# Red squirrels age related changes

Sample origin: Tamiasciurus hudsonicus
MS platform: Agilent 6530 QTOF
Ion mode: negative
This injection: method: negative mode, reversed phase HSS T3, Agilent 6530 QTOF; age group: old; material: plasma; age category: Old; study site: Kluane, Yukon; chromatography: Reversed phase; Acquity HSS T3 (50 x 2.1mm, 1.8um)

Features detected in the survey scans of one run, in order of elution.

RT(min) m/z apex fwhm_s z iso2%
23.14 806.552 1.8e3 7 1 -
23.14 804.541 1.3e3 3 1 -
23.15 926.547 6.1e3 7 1 -
23.15 994.533 1.8e3 7 1 -
23.15 802.544 1.7e3 15 - -
23.15 988.538 1.3e3 6 1 52
23.16 968.541 4.9e3 8 1 -
23.16 958.537 1.3e3 5 1 -
23.16 569.349 1.3e3 12 - -
23.17 134.891 2.6e3 7 - -
23.17 146.924 2.5e3 9 - -
23.17 102.934 1.3e3 11 - -
23.18 847.556 2.4e3 16 - -
23.18 423.226 1.7e3 13 - -
23.18 906.566 1.5e3 6 - -
23.18 171.946 1.3e3 5 - -
23.19 173.926 5.4e3 8 - -
23.19 129.937 5.0e3 8 - -
23.19 163.898 3.8e3 5 - -
23.19 119.908 3.0e3 5 - -
23.19 348.945 1.9e3 5 - -
23.19 203.972 1.6e3 7 - -
23.19 839.529 1.5e3 21 - -
23.19 165.895 1.4e3 5 - -
23.20 362.945 3.5e3 4 1 -
23.20 905.591 2.9e3 5 - -
23.20 231.931 2.7e3 9 - -
23.20 428.193 2.0e3 6 - -
23.20 159.948 2.0e3 6 - -
23.20 449.313 1.7e3 11 - -
23.21 946.565 3.8e3 4 1 37
23.21 333.279 3.0e3 4 1 -
23.21 740.520 2.0e3 25 - -
23.21 881.560 1.8e3 8 - -
23.21 707.483 1.3e3 8 - -
23.22 470.199 6.8e3 7 1 -
23.22 868.550 4.9e3 5 1 -
23.22 601.205 3.5e3 5 1 -
23.22 442.234 2.8e3 2 - -
23.22 838.528 2.5e3 32 - -
23.22 871.551 1.7e3 9 - -
23.22 386.195 1.6e3 5 - -
23.22 588.202 1.4e3 6 - -
23.22 629.555 1.2e3 3 - -
23.22 796.513 6.7e3 7 1 -
23.22 790.530 4.1e3 4 1 28
23.22 680.493 2.9e3 3 - -
23.22 692.486 2.8e3 5 1 -
23.22 587.198 1.9e3 4 - -
23.22 659.441 1.9e3 4 1 73
23.22 446.195 1.8e3 4 - -
23.22 839.503 1.7e3 5 - -
23.22 432.199 1.6e3 6 - -
23.23 567.534 7.7e3 3 1 -
23.23 708.465 6.3e3 3 - -
23.23 319.241 5.3e3 3 1 -
23.23 709.473 4.7e3 3 1 -
23.23 402.165 4.7e3 4 1 36
23.23 419.240 3.4e3 4 1 -
23.23 946.726 2.8e3 3 1 -
23.23 463.327 2.5e3 5 - -
23.23 936.743 2.1e3 3 - -
23.23 698.480 2.0e3 3 - -
23.23 343.223 1.8e3 3 - -
23.23 895.768 1.6e3 3 1 -
23.23 889.752 1.6e3 3 - -
23.23 684.471 1.5e3 4 1 -
23.23 648.465 1.4e3 3 - -
23.23 957.738 1.3e3 3 1 -
23.23 725.485 1.2e3 8 - -
23.24 398.213 4.2e3 5 1 -
23.24 657.506 3.6e3 3 1 -
23.24 729.623 2.8e3 4 1 -
23.24 746.502 2.7e3 4 1 39
23.24 666.462 2.5e3 4 1 28
23.24 673.456 1.7e3 4 1 -
23.24 607.392 1.6e3 3 - -
23.24 403.174 1.4e3 5 - -
23.24 665.481 1.4e3 3 - -
23.26 895.568 1.4e3 7 - -
23.27 431.196 5.4e3 6 - -
23.27 808.528 7.1e3 4 1 49
23.27 840.538 6.2e3 8 1 -
23.27 433.200 2.2e3 5 - -
23.27 954.540 1.9e3 4 1 -
23.27 970.536 1.8e3 4 1 -
23.27 730.503 1.3e3 4 1 -
23.28 888.570 2.6e3 12 - -
23.28 932.557 1.4e3 9 - -
23.29 944.546 1.3e3 5 1 -
23.30 772.514 4.2e3 5 - -
23.31 882.548 4.6e3 7 1 -
23.31 926.549 3.2e3 7 - -
23.31 496.214 3.1e3 4 1 -
23.31 720.499 2.5e3 3 - -
23.31 536.374 1.3e3 3 - -
23.32 438.208 6.4e3 4 1 -
23.32 483.236 5.2e3 4 1 -
23.32 624.425 3.5e3 3 1 -
23.32 409.206 3.4e3 3 1 17
